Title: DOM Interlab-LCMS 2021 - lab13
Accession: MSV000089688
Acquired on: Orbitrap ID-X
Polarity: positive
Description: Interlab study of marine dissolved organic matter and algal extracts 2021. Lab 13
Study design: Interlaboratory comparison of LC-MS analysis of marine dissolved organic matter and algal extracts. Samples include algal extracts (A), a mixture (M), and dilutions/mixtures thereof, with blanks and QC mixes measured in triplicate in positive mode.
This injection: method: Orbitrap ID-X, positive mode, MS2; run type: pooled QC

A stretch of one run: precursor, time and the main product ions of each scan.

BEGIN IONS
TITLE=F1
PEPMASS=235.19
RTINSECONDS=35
73.01 2
114.08 15
132.10 2
151.31 1
153.06 2
171.08 36
173.55 2
189.11 29
194.12 100
208.22 2
212.15 26
235.19 2
235.37 2
235.40 4
END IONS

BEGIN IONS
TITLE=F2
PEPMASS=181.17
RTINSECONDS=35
55.00 4
57.02 3
57.99 24
71.01 5
99.06 3
112.08 23
117.09 100
121.22 3
130.11 14
140.10 4
140.13 32
158.13 4
173.54 3
181.30 3
END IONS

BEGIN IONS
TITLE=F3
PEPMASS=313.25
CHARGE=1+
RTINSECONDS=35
85.04 33
91.14 4
175.07 43
193.10 51
203.10 10
211.13 10
221.12 34
231.12 35
239.15 7
249.15 100
250.13 4
267.18 20
268.16 5
273.17 4
END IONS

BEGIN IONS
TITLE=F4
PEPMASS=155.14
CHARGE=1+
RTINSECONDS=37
71.03 2
73.01 96
73.15 2
91.04 84
109.07 19
114.08 100
114.20 2
132.10 61
150.13 5
155.14 7
155.31 4
END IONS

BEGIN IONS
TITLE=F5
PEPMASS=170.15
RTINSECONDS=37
55.99 31
83.17 3
92.14 3
93.15 6
97.06 5
115.09 100
129.08 41
138.12 8
147.11 25
170.15 3
170.23 3
170.26 19
170.29 3
170.32 3
END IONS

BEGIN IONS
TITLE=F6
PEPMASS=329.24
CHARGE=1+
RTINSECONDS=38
99.08 3
173.03 3
191.06 12
209.09 61
210.09 2
219.08 5
227.12 22
237.11 32
247.11 24
255.14 9
265.14 100
266.14 6
283.16 15
288.17 2
END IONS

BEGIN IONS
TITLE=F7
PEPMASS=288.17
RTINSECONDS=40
173.54 4
181.07 5
199.10 2
206.13 2
209.09 16
220.09 2
227.12 100
229.17 4
237.11 8
247.20 2
250.16 7
255.14 29
265.14 10
283.16 30
END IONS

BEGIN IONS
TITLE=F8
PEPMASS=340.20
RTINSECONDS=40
149.73 5
153.10 5
173.54 9
173.55 15
241.72 6
245.10 15
261.11 12
265.96 6
271.11 17
289.14 100
290.14 6
299.13 12
307.16 20
317.16 20
END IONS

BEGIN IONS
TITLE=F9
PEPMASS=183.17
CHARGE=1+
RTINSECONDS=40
57.00 14
73.01 21
91.04 11
109.07 2
114.08 100
119.06 2
119.09 8
132.10 55
137.09 2
142.10 12
142.12 3
155.14 7
160.13 18
183.17 2
END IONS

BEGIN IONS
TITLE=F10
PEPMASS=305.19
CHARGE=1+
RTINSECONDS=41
146.02 12
164.05 44
174.04 44
192.07 46
209.09 24
227.12 12
236.10 54
237.11 12
254.13 100
259.14 12
264.13 10
265.14 28
277.17 24
282.15 16
END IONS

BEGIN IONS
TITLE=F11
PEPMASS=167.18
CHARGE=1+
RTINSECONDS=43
57.02 8
57.09 6
85.04 100
103.07 22
107.19 5
109.17 3
121.10 10
121.22 3
126.11 6
144.14 5
149.17 3
149.24 3
167.24 3
167.27 4
END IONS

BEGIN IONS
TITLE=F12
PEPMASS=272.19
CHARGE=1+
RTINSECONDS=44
85.04 67
103.07 19
121.10 6
165.08 6
173.55 13
175.07 21
193.10 100
211.13 82
216.14 5
221.12 26
239.15 20
249.12 6
249.15 32
267.18 44
END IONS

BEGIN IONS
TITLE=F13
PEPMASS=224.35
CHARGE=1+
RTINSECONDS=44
57.00 9
73.01 5
79.13 2
91.04 4
93.16 7
98.07 10
114.08 100
121.18 3
132.10 16
142.10 55
156.13 3
160.13 20
165.22 4
224.35 11
END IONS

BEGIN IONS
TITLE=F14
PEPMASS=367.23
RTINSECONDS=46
91.07 100
131.13 4
131.42 4
146.78 5
168.66 5
173.54 22
190.08 4
200.64 5
221.15 30
230.28 4
247.66 5
303.21 5
367.54 7
END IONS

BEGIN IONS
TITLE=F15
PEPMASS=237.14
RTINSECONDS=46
81.15 6
91.07 100
127.10 15
145.13 14
150.11 10
155.10 7
173.12 18
173.15 22
173.54 13
191.15 12
191.18 16
214.15 7
237.34 24
237.38 7
END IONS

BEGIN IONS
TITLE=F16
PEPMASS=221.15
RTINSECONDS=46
91.07 100
98.09 11
112.08 7
114.28 5
116.12 26
120.20 6
133.23 6
134.14 17
161.26 5
162.17 6
173.54 14
203.31 6
221.30 15
221.33 14
END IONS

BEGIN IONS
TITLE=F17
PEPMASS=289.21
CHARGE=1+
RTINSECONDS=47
57.13 8
58.67 2
68.81 2
91.07 100
171.31 8
173.54 15
221.15 38
225.15 5
227.12 3
228.12 2
271.44 2
289.43 6
289.45 4
289.46 3
END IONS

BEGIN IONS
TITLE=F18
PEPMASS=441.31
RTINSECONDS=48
91.07 100
127.83 3
143.33 4
159.12 49
165.08 7
173.54 7
173.55 14
192.62 4
200.14 4
227.18 22
237.14 9
305.20 8
319.11 4
414.22 4
END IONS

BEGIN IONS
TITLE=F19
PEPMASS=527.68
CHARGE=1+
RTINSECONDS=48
173.54 3
185.23 1
203.25 2
347.44 2
365.47 98
366.47 19
527.68 100
END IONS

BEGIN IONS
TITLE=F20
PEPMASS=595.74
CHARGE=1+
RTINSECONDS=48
173.54 10
173.55 3
267.30 2
267.31 4
277.28 3
327.38 3
337.36 6
365.47 47
366.47 5
397.44 3
527.68 100
528.69 33
548.31 2
549.69 3
END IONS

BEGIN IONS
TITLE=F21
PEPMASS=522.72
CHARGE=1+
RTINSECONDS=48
85.11 93
91.13 35
97.12 40
99.14 5
109.14 5
127.17 83
128.17 7
145.19 100
146.20 9
163.22 82
164.23 7
173.54 6
325.44 47
326.44 10
END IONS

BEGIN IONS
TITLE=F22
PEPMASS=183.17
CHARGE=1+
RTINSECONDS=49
57.00 13
59.99 2
73.01 21
91.04 12
109.07 2
114.08 100
119.06 2
119.09 10
132.11 57
137.09 2
142.10 12
142.12 3
155.14 7
160.13 20
END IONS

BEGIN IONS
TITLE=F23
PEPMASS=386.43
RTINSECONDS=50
70.92 4
77.16 3
97.34 3
113.66 4
119.13 16
121.09 26
173.54 10
173.55 25
174.21 100
235.23 23
246.57 4
295.15 4
359.18 5
386.43 23
END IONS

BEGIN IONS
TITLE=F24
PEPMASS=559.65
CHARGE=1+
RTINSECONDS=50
173.54 25
173.55 6
175.14 17
187.15 32
211.18 5
217.19 20
235.22 4
277.27 63
278.28 8
307.32 14
337.36 100
338.36 19
397.43 7
525.99 5
END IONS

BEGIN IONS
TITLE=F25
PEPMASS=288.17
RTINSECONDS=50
173.54 6
181.07 4
188.10 4
191.06 14
209.09 100
219.08 4
227.12 34
229.17 6
237.11 27
247.11 9
247.15 4
255.14 5
265.14 34
283.16 6
END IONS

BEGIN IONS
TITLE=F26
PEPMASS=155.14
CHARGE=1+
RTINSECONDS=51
67.12 2
71.03 2
73.01 97
73.15 5
91.04 81
95.14 3
109.07 19
114.08 100
114.20 5
132.10 60
150.13 5
155.14 9
155.22 2
155.31 7
END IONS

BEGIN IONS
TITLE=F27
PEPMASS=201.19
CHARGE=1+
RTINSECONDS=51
57.00 5
60.10 3
73.01 4
114.08 11
116.09 43
132.10 100
134.12 5
138.10 3
142.10 4
150.13 20
156.13 5
160.13 28
178.13 4
178.16 9
END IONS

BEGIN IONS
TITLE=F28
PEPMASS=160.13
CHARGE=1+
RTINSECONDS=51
57.00 15
60.10 10
71.03 5
73.01 30
91.04 15
109.07 4
114.08 41
116.09 10
132.11 100
134.12 5
150.13 56
155.14 7
160.13 4
160.23 6
END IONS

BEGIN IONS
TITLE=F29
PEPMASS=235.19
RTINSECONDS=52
73.01 2
105.17 2
114.08 12
119.20 2
153.06 2
171.08 36
173.54 4
175.25 2
189.11 32
194.12 100
212.15 26
235.19 2
235.37 3
235.40 4
END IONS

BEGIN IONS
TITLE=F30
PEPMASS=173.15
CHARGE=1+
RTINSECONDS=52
55.99 41
73.01 39
90.99 32
91.04 25
92.05 13
114.08 45
115.09 53
132.06 20
132.10 100
150.09 34
150.13 52
173.17 39
173.25 26
173.54 14
END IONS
